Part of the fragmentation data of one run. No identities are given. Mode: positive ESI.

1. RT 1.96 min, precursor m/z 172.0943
71.9297:6
84.9601:6
89.9401:23
94.0324:31
107.9504:20
125.9610:22
130.9662:21
148.9771:81
150.0138:12
172.0943:100

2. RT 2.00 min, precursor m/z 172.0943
72.9376:6
89.9401:23
92.0046:8
94.0323:27
107.9504:11
125.9611:11
130.9664:36
148.9771:57
150.0150:9
172.0943:100

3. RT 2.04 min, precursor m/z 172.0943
71.9299:4
89.9400:21
94.0323:29
107.9505:11
122.0192:6
125.9609:13
130.9661:33
148.9770:76
150.0143:12
172.0942:100

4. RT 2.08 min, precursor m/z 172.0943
71.9298:5
89.9399:26
92.0043:7
94.0322:26
107.9504:16
125.9607:11
130.9661:21
148.9771:72
150.0137:10
172.0942:100

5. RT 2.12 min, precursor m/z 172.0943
89.9403:23
94.0322:26
107.9504:15
122.0190:8
125.9602:12
128.9512:5
130.9660:23
148.9768:71
150.0140:15
172.0942:100

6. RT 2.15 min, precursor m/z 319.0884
84.9599:62
102.9703:6
162.9734:64
180.9839:100
198.9944:9
240.9868:48
241.0741:6
277.0955:5

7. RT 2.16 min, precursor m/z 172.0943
89.9401:19
92.0051:9
94.0322:26
107.9504:16
122.0191:9
125.9609:10
130.9662:27
148.9770:79
150.0139:13
172.0941:100

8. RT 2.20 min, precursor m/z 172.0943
72.9376:6
89.9401:19
94.0324:26
107.9503:19
122.0191:8
125.9605:6
130.9661:23
148.9770:62
150.0140:13
172.0943:100

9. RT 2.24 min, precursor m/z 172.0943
72.9375:4
89.9403:13
94.0324:24
107.9506:12
122.0190:10
125.9608:13
130.9657:22
148.9769:59
150.0140:13
172.0942:100

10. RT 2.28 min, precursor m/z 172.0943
71.9297:6
89.9401:18
94.0324:21
107.9505:17
122.0189:10
125.9608:13
130.9662:25
148.9768:68
150.0143:14
172.0940:100

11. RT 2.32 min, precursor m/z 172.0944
72.9376:6
89.9401:21
94.0321:20
107.9503:12
122.0191:6
125.9606:9
130.9664:27
148.9769:58
150.0140:17
172.0942:100

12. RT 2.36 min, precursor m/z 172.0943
89.9401:21
92.0037:8
94.0323:24
107.9504:14
122.0188:6
125.9610:11
130.9660:19
148.9769:61
150.0140:20
172.0942:100

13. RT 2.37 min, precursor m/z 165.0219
56.9655:17
62.0190:13
79.0217:14
84.9600:75
102.9705:13
114.9862:19
123.9915:16
134.9786:24
152.9892:21
163.0390:100

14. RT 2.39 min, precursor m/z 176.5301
107.0000:35
116.0051:100
117.0029:17
125.0106:9
128.9508:15
134.9786:19
146.0070:9
146.9613:9
152.9892:11
163.0390:58

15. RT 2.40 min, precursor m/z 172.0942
84.9602:6
89.9403:20
94.0323:29
107.9502:12
122.0192:4
125.9613:14
130.9661:23
148.9771:67
150.0138:17
172.0942:100

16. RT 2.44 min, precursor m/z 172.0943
84.9604:4
89.9402:16
94.0321:21
107.9504:16
122.0189:8
125.9606:11
130.9665:18
148.9767:63
150.0140:14
172.0941:100

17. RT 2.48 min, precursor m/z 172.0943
89.9401:18
94.0323:21
107.9506:13
122.0195:12
125.9609:11
128.9507:7
130.9664:27
148.9769:69
150.0141:16
172.0941:100

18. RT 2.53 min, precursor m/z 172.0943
84.9600:5
89.9399:22
94.0323:25
107.9506:16
122.0191:10
125.9608:14
130.9663:31
148.9770:77
150.0143:22
172.0941:100

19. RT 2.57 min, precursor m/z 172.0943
71.9298:6
89.9401:24
94.0323:32
107.9505:16
122.0191:7
125.9609:15
130.9662:23
148.9770:74
150.0142:17
172.0941:100

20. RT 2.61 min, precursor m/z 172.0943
89.9400:17
94.0321:26
107.9503:15
122.0189:8
125.9607:8
130.9662:23
146.9607:5
148.9768:67
150.0139:18
172.0940:100

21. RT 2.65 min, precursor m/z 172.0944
89.9400:13
94.0321:23
107.9503:12
122.0191:11
125.9609:10
128.9503:5
130.9666:17
148.9770:58
150.0139:23
172.0940:100

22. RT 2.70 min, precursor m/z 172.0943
89.9400:16
94.0323:27
107.9503:14
122.0189:7
125.9606:12
128.9505:6
130.9662:24
148.9768:51
150.0140:17
172.0941:100

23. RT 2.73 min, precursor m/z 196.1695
55.9351:32
61.0113:62
72.9375:38
79.0218:34
90.9479:91
105.9171:53
118.9248:100
136.9353:65
151.9588:50
164.0424:46

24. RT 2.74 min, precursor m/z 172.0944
71.9298:7
89.9401:19
94.0323:25
107.9504:13
122.0190:11
125.9606:10
130.9660:28
148.9767:54
150.0137:14
172.0943:100

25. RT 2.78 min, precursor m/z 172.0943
84.9599:7
89.9401:17
94.0322:26
107.9504:11
122.0192:9
125.9611:8
130.9663:19
148.9770:54
150.0143:16
172.0941:100

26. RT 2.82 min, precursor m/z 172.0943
72.9375:5
89.9400:19
94.0321:26
107.9501:11
122.0189:12
125.9610:14
130.9664:28
148.9768:64
150.0139:17
172.0940:100

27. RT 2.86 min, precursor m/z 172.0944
84.9600:6
89.9403:18
94.0322:27
107.9501:17
122.0194:12
125.9607:13
130.9661:23
148.9769:67
150.0138:13
172.0941:100

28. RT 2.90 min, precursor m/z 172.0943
89.9401:12
92.0110:4
94.0322:23
107.9504:8
122.0192:11
125.9611:9
130.9661:20
148.9771:57
150.0139:14
172.0941:100

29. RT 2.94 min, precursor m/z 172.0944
72.9375:4
89.9403:18
94.0324:21
107.9505:13
122.0191:7
125.9609:4
130.9662:24
148.9768:50
150.0139:21
172.0941:100

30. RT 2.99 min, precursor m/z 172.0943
89.9399:16
92.0098:5
94.0323:24
107.9503:10
122.0191:11
125.9608:10
130.9664:18
148.9767:55
150.0138:21
172.0942:100

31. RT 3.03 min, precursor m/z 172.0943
84.9599:6
89.9400:19
94.0322:24
107.9502:10
122.0191:12
125.9608:10
130.9663:17
148.9768:60
150.0137:20
172.0941:100

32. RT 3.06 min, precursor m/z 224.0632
62.0191:100
71.9298:15
118.9247:15
134.9560:12
154.9466:21
155.9743:33
156.9825:10
177.9559:15
179.9539:10
200.9716:25

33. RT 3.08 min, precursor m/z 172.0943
71.9297:5
89.9401:16
94.0322:27
107.9503:16
122.0192:13
125.9609:10
130.9659:19
148.9767:70
150.0140:18
172.0940:100

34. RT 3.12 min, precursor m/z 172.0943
84.9600:7
89.9402:13
92.0041:8
94.0322:22
107.9506:15
122.0191:10
130.9661:17
148.9769:55
150.0140:21
172.0942:100

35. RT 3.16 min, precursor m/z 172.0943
72.9375:5
89.9400:16
94.0322:16
107.9504:13
122.0192:8
125.9610:9
130.9663:19
148.9769:51
150.0137:12
172.0941:100

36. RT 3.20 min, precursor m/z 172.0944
62.0904:3
89.9402:11
94.0323:24
107.9504:11
122.0192:7
125.9605:6
130.9662:16
148.9767:48
150.0141:19
172.0940:100

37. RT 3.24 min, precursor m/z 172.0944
71.9298:6
89.9401:15
94.0324:28
107.9503:8
122.0188:11
125.9605:9
130.9660:22
148.9768:60
150.0138:24
172.0940:100

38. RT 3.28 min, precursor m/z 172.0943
56.9658:4
89.9401:8
94.0322:22
107.9503:10
122.0189:8
125.9609:9
130.9662:17
148.9769:55
150.0140:15
172.0941:100

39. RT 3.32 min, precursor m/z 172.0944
71.9297:6
89.9400:18
94.0322:35
107.9504:13
122.0191:15
125.9612:9
130.9660:24
148.9769:56
150.0143:20
172.0941:100

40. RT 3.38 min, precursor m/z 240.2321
84.9600:100
102.9702:9
162.9735:44
180.9839:89
198.9943:11
240.2320:4

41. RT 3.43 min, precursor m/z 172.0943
84.9600:8
89.9401:17
94.0322:23
107.9502:7
122.0192:15
125.9608:10
130.9663:19
148.9770:53
150.0139:29
172.0943:100

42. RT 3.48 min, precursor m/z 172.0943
89.9399:11
90.9477:4
94.0323:16
107.9506:8
122.0190:10
125.9607:7
130.9661:9
148.9769:47
150.0141:21
172.0940:100

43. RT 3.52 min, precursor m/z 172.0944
89.9402:11
94.0323:22
107.9506:5
122.0193:11
125.9612:5
130.9663:16
140.8433:4
148.9771:43
150.0137:20
172.0942:100

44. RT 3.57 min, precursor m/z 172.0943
89.9400:6
94.0322:20
107.9502:6
122.0189:14
125.9608:8
130.9662:14
136.0697:4
148.9767:43
150.0141:22
172.0941:100

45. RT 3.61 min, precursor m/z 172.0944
84.9599:4
89.9400:10
94.0322:19
107.9504:11
122.0192:10
125.9611:7
130.9662:19
148.9769:41
150.0142:19
172.0942:100

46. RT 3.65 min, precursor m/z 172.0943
84.9602:4
89.9402:12
94.0323:19
107.9505:8
122.0192:9
125.9613:5
130.9661:12
148.9768:49
150.0141:15
172.0941:100

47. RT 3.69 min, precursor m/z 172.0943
65.9774:3
89.9401:11
94.0323:16
107.9504:5
122.0189:9
128.9503:4
130.9661:13
148.9767:35
150.0141:16
172.0940:100

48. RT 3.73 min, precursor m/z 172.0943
84.9602:3
89.9401:12
94.0322:16
107.9505:8
122.0188:12
125.9605:5
130.9661:15
148.9765:41
150.0136:24
172.0941:100

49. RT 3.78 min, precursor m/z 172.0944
71.9298:4
89.9401:6
94.0323:18
107.9502:9
122.0190:8
125.9612:7
130.9658:15
148.9767:29
150.0141:19
172.0941:100

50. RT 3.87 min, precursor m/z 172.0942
89.9401:12
94.0325:27
107.9505:7
122.0190:17
128.9512:6
130.9664:17
148.9771:48
150.0141:40
153.1482:4
172.0944:100

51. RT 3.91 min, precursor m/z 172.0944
68.0550:4
89.9402:12
94.0322:16
107.9504:6
122.0190:12
125.9607:4
130.9662:12
148.9769:33
150.0145:19
172.0940:100

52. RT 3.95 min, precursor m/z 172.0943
89.9399:6
94.0322:25
107.9505:7
122.0189:14
130.9660:14
132.0032:3
132.1711:3
148.9768:29
150.0143:20
172.0939:100

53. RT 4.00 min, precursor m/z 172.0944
89.0710:5
89.9402:6
92.0107:5
94.0323:20
122.0192:8
125.9605:5
130.9661:10
148.9770:27
150.0140:13
172.0941:100

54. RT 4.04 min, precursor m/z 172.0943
71.9298:4
89.9398:11
94.0322:21
107.9500:7
122.0189:12
125.9610:5
130.9660:10
148.9766:35
150.0139:21
172.0941:100

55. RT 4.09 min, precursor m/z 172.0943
84.9599:5
89.9402:11
94.0323:17
107.9500:5
122.0190:11
130.9661:10
148.9769:28
150.0145:16
158.8530:3
172.0940:100

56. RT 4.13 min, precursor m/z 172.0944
66.9493:3
89.9399:5
94.0321:19
107.9503:4
122.0191:9
125.9608:6
130.9662:11
148.9764:21
150.0137:19
172.0939:100

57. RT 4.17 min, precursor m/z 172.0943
56.0534:2
89.9402:4
94.0322:18
107.9504:6
122.0191:9
130.9660:8
148.9766:19
150.0141:12
172.0940:100

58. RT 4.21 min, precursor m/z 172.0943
89.9401:6
94.0322:17
100.1205:3
107.9501:5
122.0192:9
128.9502:3
130.9660:6
148.9768:24
150.0136:18
172.0941:100

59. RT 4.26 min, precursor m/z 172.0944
84.9602:5
89.9401:9
94.0323:17
107.9503:5
122.0190:8
128.9505:4
130.9663:6
148.9766:24
150.0144:16
172.0940:100

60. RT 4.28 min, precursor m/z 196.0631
61.0112:22
72.9375:15
90.9479:20
100.0759:23
105.9170:22
118.9243:32
136.9351:20
151.9588:17
164.0422:49
196.0636:100

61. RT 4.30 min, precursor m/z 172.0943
89.9399:7
92.0036:4
94.0322:23
107.9507:4
122.0194:8
130.9660:8
146.9608:3
148.9768:23
150.0145:16
172.0937:100

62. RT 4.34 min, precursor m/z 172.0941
89.9399:7
94.0321:20
107.9501:3
122.0189:7
125.9600:4
128.1695:3
130.9659:8
148.9767:20
150.0141:13
172.0940:100

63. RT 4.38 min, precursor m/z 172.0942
72.0449:4
89.9401:5
94.0323:18
105.9349:3
107.9506:4
122.0190:8
130.9664:6
148.9768:19
150.0138:13
172.0941:100

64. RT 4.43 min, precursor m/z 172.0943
89.9400:6
94.0324:20
107.9502:4
122.0191:10
125.9603:5
130.9655:4
146.9604:4
148.9771:18
150.0136:20
172.0940:100

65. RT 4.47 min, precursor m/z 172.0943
72.0446:3
83.9066:3
89.9399:4
94.0323:17
105.9356:3
122.0191:8
130.9662:6
148.9767:12
150.0142:13
172.0940:100

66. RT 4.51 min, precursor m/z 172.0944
89.9401:4
94.0322:16
107.9501:5
122.0193:8
128.9506:3
130.9662:7
146.9614:3
148.9769:16
150.0138:15
172.0941:100

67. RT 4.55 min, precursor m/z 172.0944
89.9402:5
89.9784:4
94.0323:23
122.0190:8
128.9507:4
130.9663:6
132.0032:4
148.9768:18
150.0137:13
172.0940:100

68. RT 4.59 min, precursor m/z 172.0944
56.0051:3
70.0657:4
94.0323:14
107.9503:3
122.0190:13
128.9509:3
148.9766:15
150.0140:15
165.9797:3
172.0941:100

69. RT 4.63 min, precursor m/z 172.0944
84.9601:3
89.9400:4
92.0107:5
94.0322:16
122.0189:10
132.0037:4
146.9607:3
148.9769:15
150.0143:16
172.0942:100

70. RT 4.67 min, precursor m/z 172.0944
89.9398:5
94.0323:20
103.0627:3
122.0189:9
130.9661:6
148.9767:11
150.0139:20
172.0940:100

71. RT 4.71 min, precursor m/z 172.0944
56.9522:3
63.0944:3
89.9402:5
94.0322:19
122.0188:6
130.9666:5
146.9606:4
148.9766:10
150.0137:14
172.0940:100

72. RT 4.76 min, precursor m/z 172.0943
50.9037:3
55.9351:3
84.9600:4
89.9398:3
92.0102:4
94.0322:23
122.0190:12
148.9765:12
150.0139:13
172.0941:100

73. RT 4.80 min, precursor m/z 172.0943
94.0322:18
122.0191:12
128.9506:4
148.9767:9
150.0136:18
172.0940:100

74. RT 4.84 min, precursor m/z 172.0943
55.0175:4
86.8677:3
94.0322:18
122.0187:9
148.9766:15
150.0138:16
172.0941:100

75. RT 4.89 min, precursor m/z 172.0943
76.0128:4
89.9398:4
94.0326:20
107.9504:4
122.0190:5
130.9654:4
148.9769:8
150.0138:13
157.0381:5
172.0941:100

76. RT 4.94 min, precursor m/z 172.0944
68.9937:4
94.0325:24
107.9502:4
122.0189:7
130.9664:5
148.9767:7
150.0136:15
167.9063:4
172.0939:100

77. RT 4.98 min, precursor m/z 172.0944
50.9666:3
89.0712:4
92.0100:5
94.0323:19
148.9769:9
150.0135:12
172.0941:100

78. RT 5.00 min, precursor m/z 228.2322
119.0491:6
163.0386:100
228.2318:13

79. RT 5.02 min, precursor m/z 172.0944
54.0766:2
55.9350:3
94.0321:17
122.0188:9
148.9763:7
150.0140:13
172.0940:100

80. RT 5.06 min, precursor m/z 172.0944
94.0323:19
102.9140:3
122.0188:4
123.9446:3
130.9666:5
148.9768:7
149.9402:3
150.0141:11
158.0533:3
172.0942:100

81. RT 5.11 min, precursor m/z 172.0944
55.0144:3
89.9397:4
94.0324:20
102.0317:3
148.9766:7
150.0142:14
172.0939:100

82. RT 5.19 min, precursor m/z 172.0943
89.9403:4
94.0322:19
109.9578:4
122.0186:6
136.9734:4
148.9774:4
150.0143:12
172.0941:100

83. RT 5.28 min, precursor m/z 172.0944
52.0220:3
88.9876:4
94.0323:17
113.0872:4
122.0191:5
128.9500:4
150.0141:10
172.0941:100

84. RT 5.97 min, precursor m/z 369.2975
61.0153:5
242.1929:6
369.2977:100

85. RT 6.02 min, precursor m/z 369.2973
88.8645:6
91.0243:6
92.0096:8
115.9186:5
369.2971:100

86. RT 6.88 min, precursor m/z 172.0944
73.0134:4
74.0480:6
91.9286:5
94.0323:16
125.0273:5
126.1024:16
127.0863:5
172.0942:100

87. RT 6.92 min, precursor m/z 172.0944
59.0611:9
85.0764:7
94.0324:15
114.1103:7
126.1024:15
172.0942:100

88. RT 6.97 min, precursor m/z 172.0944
66.9669:5
85.0764:8
94.0323:18
113.1072:18
114.1105:15
123.0240:7
126.1022:20
130.0611:8
172.0941:100

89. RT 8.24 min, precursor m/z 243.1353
77.9546:5
120.0554:12
156.9379:5
161.0820:89
179.0927:12
202.1087:100
203.2148:6
215.2581:6
220.1195:46
243.1351:19

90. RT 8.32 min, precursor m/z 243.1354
92.0103:7
115.0157:6
120.0558:11
161.0823:96
179.0929:15
202.1086:100
220.1007:6
220.1193:34
243.1355:19

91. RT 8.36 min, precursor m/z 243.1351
120.0559:11
161.0821:94
179.0925:11
199.0966:6
202.1085:100
220.1194:31
229.8372:6
243.1351:28

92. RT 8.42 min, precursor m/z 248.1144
83.0608:5
90.9768:12
101.0031:25
107.9668:30
112.8955:5
124.0867:100
125.0903:50
148.0870:6
161.0823:7
162.9069:7

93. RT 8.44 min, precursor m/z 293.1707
84.9600:19
169.8812:12
189.1230:12
204.8948:10
230.8739:34
232.9277:22
250.9380:17
270.8686:12
288.8796:21
293.1703:100

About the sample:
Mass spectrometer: LTQ Orbitrap
Preparation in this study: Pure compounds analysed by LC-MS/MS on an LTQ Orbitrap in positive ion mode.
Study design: A set of pure natural compounds isolated from various plant species by a company, run as standards for MS/MS spectral library building. No experimental comparison is designed.
Run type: standard
Material: pure plant-isolated natural compound
Method: LTQ Orbitrap, positive mode
Dataset: MSMS-Chooser-[PF078-Stds-01]
